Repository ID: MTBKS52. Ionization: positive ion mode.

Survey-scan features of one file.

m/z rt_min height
275.892 10.35 5.1e0
187.969 10.35 4.1e0
102.512 10.35 4.1e0
100.012 10.36 1.0e1
333.169 10.36 4.1e0
145.963 10.37 7.0e0
126.965 10.37 5.2e0
213.897 10.37 3.0e0
452.258 10.38 5.1e0
117.935 10.38 4.1e0
139.993 10.38 2.5e1
111.525 10.38 1.8e1
183.970 10.38 6.1e0
367.147 10.39 2.1e1
111.983 10.39 1.6e1
111.121 10.39 3.0e0
694.413 10.40 3.7e1
145.957 10.40 1.0e1
606.240 10.41 2.0e0
366.157 10.42 1.4e1
369.173 10.42 4.1e0
125.982 10.42 3.0e0
111.522 10.44 2.1e1
182.977 10.44 1.8e1
117.966 10.44 1.0e1
309.214 10.44 1.0e1
185.995 10.44 5.9e0
262.214 10.44 5.1e0
335.263 10.44 3.7e1
368.162 10.44 1.2e1
142.995 10.44 7.1e0
229.151 10.44 4.1e0
695.422 10.45 2.1e1
124.958 10.45 4.1e0
169.984 10.46 7.4e0
146.983 10.46 4.1e0
101.510 10.47 6.1e0
184.985 10.48 2.2e1
140.994 10.48 1.1e1
187.968 10.48 6.1e0
420.801 10.48 3.0e0
112.089 10.48 2.0e0
367.153 10.49 2.8e1
731.304 10.49 2.6e1
286.124 10.49 5.1e0
702.385 10.49 4.1e0
498.313 10.49 1.5e1
677.384 10.49 1.2e1
160.967 10.49 5.1e0
110.021 10.51 3.4e1
113.018 10.51 1.2e1
125.962 10.51 5.0e0
694.415 10.52 3.9e1
111.115 10.52 2.0e0
477.285 10.53 2.6e1
184.990 10.53 2.1e1
154.987 10.53 1.3e1
336.279 10.53 6.7e0
143.962 10.54 1.9e1
368.142 10.54 1.8e1
100.019 10.54 5.9e0
102.131 10.54 5.1e0
130.974 10.55 2.9e1
153.981 10.55 9.1e0
569.244 10.55 7.1e0
147.978 10.55 4.3e0
139.993 10.56 2.8e1
101.507 10.56 4.1e0
100.014 10.57 1.1e1
138.990 10.57 6.2e0
102.093 10.57 4.1e0
115.972 10.58 2.1e1
241.890 10.58 1.7e1
140.953 10.58 5.1e0
287.614 10.59 3.0e0
432.241 10.60 2.0e0
730.283 10.60 2.0e1
112.519 10.60 1.6e1
124.963 10.60 5.1e0
113.021 10.62 1.3e1
169.982 10.62 1.1e1
111.524 10.64 1.9e1
101.513 10.64 6.9e0
109.516 10.64 4.1e0
243.218 10.66 3.0e0
158.003 10.67 1.7e1
112.979 10.67 8.1e0
114.976 10.67 8.1e0
142.990 10.67 8.1e0
182.978 10.68 1.3e1
117.966 10.68 1.0e1
171.153 10.68 4.1e0
114.023 10.69 6.2e0
286.635 10.69 6.1e0
128.953 10.70 3.4e1
412.213 10.70 7.1e0
101.080 10.71 6.8e0
109.018 10.71 3.0e0
112.961 10.71 9.1e0
367.655 10.72 8.1e0
